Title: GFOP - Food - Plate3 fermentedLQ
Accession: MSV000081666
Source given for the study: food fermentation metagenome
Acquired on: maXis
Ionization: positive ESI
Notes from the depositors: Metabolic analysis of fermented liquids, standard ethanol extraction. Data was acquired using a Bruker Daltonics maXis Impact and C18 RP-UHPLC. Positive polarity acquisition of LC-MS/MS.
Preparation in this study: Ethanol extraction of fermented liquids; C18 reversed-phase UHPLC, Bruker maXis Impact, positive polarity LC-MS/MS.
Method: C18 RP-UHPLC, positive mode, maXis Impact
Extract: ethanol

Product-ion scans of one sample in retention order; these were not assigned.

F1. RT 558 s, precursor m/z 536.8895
ABUNDANT: m/z 536.6125

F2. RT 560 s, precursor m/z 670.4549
ABUNDANT: m/z 670.4556
LOW ABUNDANCE: m/z 133.0864	447.3091	575.5010

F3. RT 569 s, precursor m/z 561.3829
ABUNDANT: m/z 561.3809

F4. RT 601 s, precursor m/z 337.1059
ABUNDANT: m/z 337.1042
LESS ABUNDANT: m/z 88.0769
LOW ABUNDANCE: m/z 228.8911

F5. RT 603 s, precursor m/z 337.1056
ABUNDANT: m/z 337.1053
LOW ABUNDANCE: m/z 240.8923

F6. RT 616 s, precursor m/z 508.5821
ABUNDANT: m/z 508.5829
LOW ABUNDANCE: m/z 506.5433

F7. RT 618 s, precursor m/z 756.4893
ABUNDANT: m/z 184.0744
LESS ABUNDANT: m/z 149.0463	167.0570	225.0440	239.0959	299.0625	359.0284	415.0390	756.4915
LOW ABUNDANCE: m/z 168.0564	185.0767	221.0858	240.0957	281.0511	285.0082	300.0643	301.0554	337.1073	341.0196	344.9794	355.0714	356.0744	360.0291	361.0261	429.0911	430.0908	503.1077	504.1142

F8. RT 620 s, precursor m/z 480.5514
ABUNDANT: m/z 480.5474
LOW ABUNDANCE: m/z 256.2643

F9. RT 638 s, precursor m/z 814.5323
ABUNDANT: m/z 814.5350
LOW ABUNDANCE: m/z 87.0462	115.0773	337.1029	341.1925	365.1128	475.2944	533.3278	649.4073	765.4998	791.5345	792.0212

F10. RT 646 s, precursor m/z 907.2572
ABUNDANT: m/z 239.0948	299.0626	355.0706	359.0287	429.0896
LESS ABUNDANT: m/z 149.0446	167.0567	221.0813	225.0429	281.0509	295.1041	300.0648	356.0717	357.0703	415.0347	430.0905	431.0908
LOW ABUNDANCE: m/z 226.0432	240.0952	285.0056	301.0649	341.0163	360.0294	361.0273	373.0825	418.9950	432.0875	504.1045

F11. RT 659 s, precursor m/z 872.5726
ABUNDANT: m/z 872.5767
LESS ABUNDANT: m/z 190.9036	365.1042
LOW ABUNDANCE: m/z 192.9008	203.1284	337.0977	417.2419	591.3527	707.4388	823.5400

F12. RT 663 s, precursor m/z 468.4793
ABUNDANT: m/z 466.5344
LESS ABUNDANT: m/z 268.2997
LOW ABUNDANCE: m/z 212.2370	240.2715	269.3009	286.3076

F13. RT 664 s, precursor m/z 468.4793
ABUNDANT: m/z 466.5359
LESS ABUNDANT: m/z 240.2710	268.2995
LOW ABUNDANCE: m/z 85.1024	154.0867	212.2357	241.2666	242.2806	269.3046	286.3116

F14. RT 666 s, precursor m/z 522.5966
ABUNDANT: m/z 522.5956
LOW ABUNDANCE: m/z 146.9135	190.9020	270.2807	270.3163	298.3127	520.5825

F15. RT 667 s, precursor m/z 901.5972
ABUNDANT: m/z 901.5958
LOW ABUNDANCE: m/z 99.0821	157.1216	200.1211	203.1304	337.1054	338.1064	355.0710	359.1988	365.1074	417.2568	429.0884	475.2850	533.3333	534.3256	591.3684	649.4051	707.4532	765.4938	823.5368	879.0775	899.1028	899.6158

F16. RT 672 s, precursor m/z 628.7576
ABUNDANT: m/z 628.7573
LOW ABUNDANCE: m/z 337.1135	365.0992	366.1085	438.2907	447.2877

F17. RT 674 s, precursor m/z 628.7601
ABUNDANT: m/z 628.7551
LOW ABUNDANCE: m/z 190.9032	365.1040	447.2957	496.3156	505.3396

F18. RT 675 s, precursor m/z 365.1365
ABUNDANT: m/z 365.1367
LESS ABUNDANT: m/z 203.0538
LOW ABUNDANCE: m/z 185.0410

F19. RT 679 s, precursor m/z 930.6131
ABUNDANT: m/z 930.6199
LESS ABUNDANT: m/z 928.1337
LOW ABUNDANCE: m/z 87.0466	117.0875	157.1201	200.1225	229.1464	337.1066	338.1080	365.1082	417.2491	533.3276	591.3727	649.4194	707.4522	765.4906	823.5468	824.5593	928.6299

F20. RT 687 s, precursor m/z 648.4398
ABUNDANT: m/z 337.1068	648.4420
LOW ABUNDANCE: m/z 117.0938	338.1077

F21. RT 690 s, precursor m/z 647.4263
ABUNDANT: m/z 337.1056	647.4201
LESS ABUNDANT: m/z 338.1112
LOW ABUNDANCE: m/z 337.0405	389.2521	417.2451

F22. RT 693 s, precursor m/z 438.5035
ABUNDANT: m/z 438.5033
LESS ABUNDANT: m/z 135.0029

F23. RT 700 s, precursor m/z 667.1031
ABUNDANT: m/z 667.1071
LESS ABUNDANT: m/z 365.1057	651.4428
LOW ABUNDANCE: m/z 135.0032	157.1244	337.1056	417.2388	466.2953	475.2852	481.3048	510.5649	554.3757	591.3680	621.4216	649.4070	651.7610

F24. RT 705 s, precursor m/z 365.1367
ABUNDANT: m/z 365.1386
LESS ABUNDANT: m/z 203.0548
LOW ABUNDANCE: m/z 105.0353	243.0915

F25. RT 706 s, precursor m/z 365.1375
ABUNDANT: m/z 365.1380
LESS ABUNDANT: m/z 203.0539	243.0972
LOW ABUNDANCE: m/z 90.9776	184.8898	185.0424

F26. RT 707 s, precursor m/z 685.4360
ABUNDANT: m/z 685.4365
LOW ABUNDANCE: m/z 683.4415

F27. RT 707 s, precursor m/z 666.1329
ABUNDANT: m/z 439.2065	495.2671	607.3850
LESS ABUNDANT: m/z 365.1043	496.2703	551.3309	552.9362	621.4194	651.7756	663.4618	664.4557

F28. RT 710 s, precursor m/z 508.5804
ABUNDANT: m/z 508.5804
LOW ABUNDANCE: m/z 135.0030	256.2651	284.2956

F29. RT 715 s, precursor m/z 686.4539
ABUNDANT: m/z 686.4485
LOW ABUNDANCE: m/z 417.2479	423.2546	481.3009	670.7879	671.1238	671.4568

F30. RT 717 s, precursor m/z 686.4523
ABUNDANT: m/z 686.4506
LOW ABUNDANCE: m/z 365.0970	365.2234	452.7778	481.3071	510.8256	591.3748	670.7648	671.1204	671.4490

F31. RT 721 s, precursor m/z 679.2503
ABUNDANT: m/z 337.1059	365.1362
LESS ABUNDANT: m/z 366.1399
LOW ABUNDANCE: m/z 207.0210	338.1043	365.0836	367.1423	677.4047	677.4866

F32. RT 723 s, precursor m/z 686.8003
ABUNDANT: m/z 686.7992
LOW ABUNDANCE: m/z 135.0025	337.1085	365.1143	429.2837	467.3051	683.4310

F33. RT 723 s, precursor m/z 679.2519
ABUNDANT: m/z 337.1046	365.1376
LESS ABUNDANT: m/z 366.1392
LOW ABUNDANCE: m/z 135.0032	338.1061	367.1460	380.2496	677.4097	677.4361

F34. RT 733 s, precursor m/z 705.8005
ABUNDANT: m/z 365.1367	705.8010
LESS ABUNDANT: m/z 337.1025
LOW ABUNDANCE: m/z 135.0029	366.1348	423.7739	452.2905	476.2926	690.1408	690.7979

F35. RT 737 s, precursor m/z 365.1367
ABUNDANT: m/z 365.1364
LESS ABUNDANT: m/z 203.0551
LOW ABUNDANCE: m/z 158.9670	243.0971

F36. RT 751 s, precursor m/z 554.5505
ABUNDANT: m/z 466.5363
LESS ABUNDANT: m/z 254.2861	464.5180	467.5373	492.5584	551.6314
LOW ABUNDANCE: m/z 135.0003	207.0236	282.3202	286.2753	296.3339	337.1070	465.5155	468.5444	552.6340

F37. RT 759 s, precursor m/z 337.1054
ABUNDANT: m/z 337.1055
LESS ABUNDANT: m/z 135.0036
LOW ABUNDANCE: m/z 132.9862

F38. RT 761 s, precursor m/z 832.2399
ABUNDANT: m/z 239.0963	299.0627	355.0714	356.0701
LESS ABUNDANT: m/z 149.0447	167.0566	221.0838	225.0439	240.0980	281.0502	285.0121	300.0630	301.0618	357.0704	359.0296	415.0382	429.0889
LOW ABUNDANCE: m/z 91.0598	286.0106	358.0608	360.0315	361.0257	416.0388	417.0308	430.0906	431.0833	489.0566	503.1115

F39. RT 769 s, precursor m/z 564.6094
ABUNDANT: m/z 564.6088
LOW ABUNDANCE: m/z 90.9777	158.9627	226.9564	284.2955	310.3173	327.3369	337.1039	520.5863	561.3225	561.4103

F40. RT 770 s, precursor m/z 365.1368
ABUNDANT: m/z 365.1342
LESS ABUNDANT: m/z 203.0558
LOW ABUNDANCE: m/z 105.0299	185.0415	243.1019

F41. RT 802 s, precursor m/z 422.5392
ABUNDANT: m/z 131.0026	149.0129
LESS ABUNDANT: m/z 167.0016	167.0215	202.1063	264.9008	415.9696

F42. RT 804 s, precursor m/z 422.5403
ABUNDANT: m/z 131.0022	149.0123	167.0231
LESS ABUNDANT: m/z 112.9928	393.9762
